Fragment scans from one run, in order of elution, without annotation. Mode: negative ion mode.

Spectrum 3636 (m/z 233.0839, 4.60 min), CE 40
Major | 89.0245	98.9392	113.9263	233.0842
Moderate | 113.0415	115.0207	161.0623	196.9765
Minor | 71.0134	97.0657	97.9312	160.8936	166.9655	188.8542	214.9147

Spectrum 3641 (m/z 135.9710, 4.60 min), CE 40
Major | 109.9421
Moderate | 135.9711
Minor | 88.0486

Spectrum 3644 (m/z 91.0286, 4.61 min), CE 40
Major | 74.9908
Moderate | 59.0137	59.9672
Minor | 91.0289

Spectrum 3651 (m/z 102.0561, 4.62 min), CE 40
Major | 73.0296	102.0561

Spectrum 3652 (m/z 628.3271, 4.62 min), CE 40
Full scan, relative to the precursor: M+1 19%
Major | 53.7316	73.9443	79.7836	115.5893	218.1001	255.6566	329.2128

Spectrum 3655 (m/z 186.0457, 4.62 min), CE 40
Major | 114.0245	186.0458
Minor | 56.9276	71.0137	125.0967

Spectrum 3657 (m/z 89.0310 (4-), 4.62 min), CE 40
Major | 77.8345	84.4089	258.3765

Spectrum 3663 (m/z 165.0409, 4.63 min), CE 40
Major | 149.0096
Moderate | 74.9907	121.0295	147.8926	165.0417
Minor | 91.0220	93.0011	150.0325

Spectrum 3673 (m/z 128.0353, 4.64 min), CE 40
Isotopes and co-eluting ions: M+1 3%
Major | 51.9063	56.8241	76.5098	104.4838	107.7214

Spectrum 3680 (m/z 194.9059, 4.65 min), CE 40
Major | 177.8954	181.0020
Moderate | 79.9572	117.9286	135.0089	153.0197	160.8923	178.9030
Minor | 106.9809	107.0139	115.9438	116.9285	124.0078	125.0244	153.0068

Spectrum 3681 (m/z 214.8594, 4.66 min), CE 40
Major | 114.9339	116.9286	197.8567	214.8596
Moderate | 126.9301	142.9249
Minor | 99.9259	110.9850	129.0554

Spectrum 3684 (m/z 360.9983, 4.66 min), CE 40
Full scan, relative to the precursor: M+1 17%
Major | 99.9259	116.9286	200.8593
Moderate | 227.1213
Minor | 61.0090	227.0991	304.2466

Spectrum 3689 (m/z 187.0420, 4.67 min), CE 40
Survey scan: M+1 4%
Major | 115.0208	187.0421
Minor | 71.0138	125.0973

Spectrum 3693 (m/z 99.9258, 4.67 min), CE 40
Major | 99.9258
Minor | 53.5904	53.8393	56.8736	61.5747	93.3849	95.4105

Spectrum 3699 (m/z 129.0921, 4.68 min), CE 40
Major | 129.0921
Moderate | 52.7748	69.1668	71.3308	101.8490

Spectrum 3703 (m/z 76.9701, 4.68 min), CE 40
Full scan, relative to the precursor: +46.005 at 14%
Major | 76.9701
Minor | 59.9672	59.9852

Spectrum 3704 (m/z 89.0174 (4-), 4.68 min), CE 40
Major | 62.2209	69.8318	71.0137	128.7787	161.0385	173.5934

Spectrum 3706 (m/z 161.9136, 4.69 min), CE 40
Major | 115.9207
Moderate | 144.8913	161.9138

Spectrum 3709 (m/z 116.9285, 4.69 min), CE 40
Major | 100.9259
Minor | 52.7374	54.0349

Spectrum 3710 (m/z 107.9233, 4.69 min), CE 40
Major | 99.9258
Moderate | 100.9260
Minor | 107.9234

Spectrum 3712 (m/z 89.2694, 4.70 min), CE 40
Major | 53.2880	66.1812

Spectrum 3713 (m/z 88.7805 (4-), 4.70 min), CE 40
Major | 71.0139	86.2538	104.5492	119.7003	132.2642	200.2389	354.8409

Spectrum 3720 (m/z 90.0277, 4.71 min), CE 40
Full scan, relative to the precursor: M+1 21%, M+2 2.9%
Major | 90.0277
Moderate | 72.0170
Minor | 88.0125

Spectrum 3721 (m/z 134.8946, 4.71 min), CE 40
Major | 134.8947
Moderate | 69.0346	87.0450	120.8628

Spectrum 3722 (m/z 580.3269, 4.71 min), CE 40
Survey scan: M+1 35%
Major | 78.9590	152.9959	173.2029	229.2049	279.2336	304.2427	315.2168	354.1693	433.2356

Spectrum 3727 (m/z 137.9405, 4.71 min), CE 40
Major | 108.0216
Moderate | 111.9374	137.9407
Minor | 59.0415

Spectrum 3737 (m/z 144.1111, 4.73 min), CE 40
Major | 61.9123	99.9260	110.9279	132.9776	144.1116

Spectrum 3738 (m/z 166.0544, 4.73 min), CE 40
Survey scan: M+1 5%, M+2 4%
Major | 68.9958	79.9574
Moderate | 80.9567
Minor | 80.9652	83.0139	123.0456	149.0096	151.0072

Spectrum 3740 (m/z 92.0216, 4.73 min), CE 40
Major | 75.9903
Moderate | 59.9672	60.0171	60.9666	74.9909	75.9943	92.0217
Minor | 61.9185	76.9610

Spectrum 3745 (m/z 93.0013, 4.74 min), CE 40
Major | 65.0396	74.9907	76.9876
Moderate | 73.0116

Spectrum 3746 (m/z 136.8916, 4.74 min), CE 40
Major | 136.8918
Moderate | 99.9257
Minor | 65.0013	93.0341	101.9251

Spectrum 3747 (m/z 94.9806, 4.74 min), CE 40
Major | 77.9696

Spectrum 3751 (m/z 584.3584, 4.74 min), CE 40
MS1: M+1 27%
Major | 78.9589	152.9965	283.2655	315.7460	341.9258	546.7366

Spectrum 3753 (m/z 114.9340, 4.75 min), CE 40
Major | 97.9314	114.9341
Minor | 99.9167	110.0371

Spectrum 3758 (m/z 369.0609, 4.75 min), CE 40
Major | 124.9914
Moderate | 79.9572	94.9810	99.9261	126.9300	228.2273	256.9571	304.2598

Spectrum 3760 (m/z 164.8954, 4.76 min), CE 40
Major | 149.0096	164.8956
Moderate | 74.9909	121.0295	147.8927
Minor | 91.0219	93.0012	150.0317

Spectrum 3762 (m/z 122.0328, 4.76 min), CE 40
Major | 63.8292	78.4745	94.0299	94.0378	122.0332

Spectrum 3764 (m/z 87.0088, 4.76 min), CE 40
Major | 87.0451
Moderate | 87.0086

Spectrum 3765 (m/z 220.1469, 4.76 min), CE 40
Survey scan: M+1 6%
Major | 220.1474
Moderate | 148.0532	205.1236
Minor | 55.0443	55.0467	117.9284	147.0448	148.9914	177.1285	202.8505	205.1565

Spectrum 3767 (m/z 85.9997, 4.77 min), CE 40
Major | 85.9996
Moderate | 54.5373	66.8492	78.0152	78.9360

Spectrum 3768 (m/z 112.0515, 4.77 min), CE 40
Major | 112.0517
Moderate | 112.0159	112.0238

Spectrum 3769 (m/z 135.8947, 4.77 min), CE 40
Major | 109.9421	135.8948
Minor | 80.9652	100.9258

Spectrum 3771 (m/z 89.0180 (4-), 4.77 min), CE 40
Major | 51.8460	61.6746	80.4845	143.8899	156.6418	172.0364	205.8988	270.5704	304.2539	347.0410

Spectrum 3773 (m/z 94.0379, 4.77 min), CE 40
Major | 94.0379
Moderate | 76.9701
Minor | 50.0194	66.0349	66.0429

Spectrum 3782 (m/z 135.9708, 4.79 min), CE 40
Major | 109.9420
Moderate | 135.9708
Minor | 80.9650	87.0667

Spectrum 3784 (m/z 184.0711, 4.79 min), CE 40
Major | 140.0815	184.0708
Moderate | 98.0253	99.9258	146.8081	156.9364

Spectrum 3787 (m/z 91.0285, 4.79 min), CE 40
Major | 74.9908
Moderate | 59.9671
Minor | 59.0137	91.0286

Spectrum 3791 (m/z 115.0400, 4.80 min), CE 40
Major | 97.9314

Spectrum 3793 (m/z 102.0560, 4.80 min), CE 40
Major | 73.0295	102.0561
Moderate | 78.9148

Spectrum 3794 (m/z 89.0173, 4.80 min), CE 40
Major | 51.5987	74.6053	75.8806

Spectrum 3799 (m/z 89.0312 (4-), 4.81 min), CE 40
Major | 71.0137	87.0086	101.2579	151.9950	158.9409	228.5596	304.2694	321.3372	354.0964

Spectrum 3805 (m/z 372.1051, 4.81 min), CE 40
Major | 128.0352
Moderate | 116.9283	291.8999
Minor | 357.3613

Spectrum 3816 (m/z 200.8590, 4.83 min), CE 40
Major | 99.9258	200.8592
Moderate | 115.0207
Minor | 100.9260	116.9286	139.1130

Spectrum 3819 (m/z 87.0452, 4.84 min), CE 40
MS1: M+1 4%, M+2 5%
Major | 87.0451
Moderate | 76.9925
Minor | 58.9743

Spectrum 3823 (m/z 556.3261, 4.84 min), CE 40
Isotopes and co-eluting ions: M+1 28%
Major | 78.9591	152.9960	227.9274	255.2322	409.2360
Moderate | 51.0342	53.0584	56.9410	99.9578	111.1072	165.8598	180.0202	189.0535	304.2424	435.2496	462.2010

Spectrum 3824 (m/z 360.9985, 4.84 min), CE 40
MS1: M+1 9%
Major | 116.9286
Moderate | 99.9260	200.8593
Minor | 53.0047	59.8948	124.1459	161.8713

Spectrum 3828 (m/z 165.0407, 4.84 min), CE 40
Major | 149.0095
Moderate | 74.9908	121.0294	147.8930	165.0415
Minor | 79.9573	91.0219	93.0012	93.0344	136.0529

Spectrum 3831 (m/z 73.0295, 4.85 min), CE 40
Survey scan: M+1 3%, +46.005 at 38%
Major | 73.0295
Minor | 72.9932

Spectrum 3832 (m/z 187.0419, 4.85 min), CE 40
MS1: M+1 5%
Major | 115.0208	187.0420
Minor | 71.0140	125.0969

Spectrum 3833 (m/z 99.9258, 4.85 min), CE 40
Major | 99.9258
Minor | 58.0296	79.5922	98.1966

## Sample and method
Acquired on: Thermo Q Exactive HF-X Orbitrap
Run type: pooled QC
Method: negative ion data-dependent MS/MS
Sample: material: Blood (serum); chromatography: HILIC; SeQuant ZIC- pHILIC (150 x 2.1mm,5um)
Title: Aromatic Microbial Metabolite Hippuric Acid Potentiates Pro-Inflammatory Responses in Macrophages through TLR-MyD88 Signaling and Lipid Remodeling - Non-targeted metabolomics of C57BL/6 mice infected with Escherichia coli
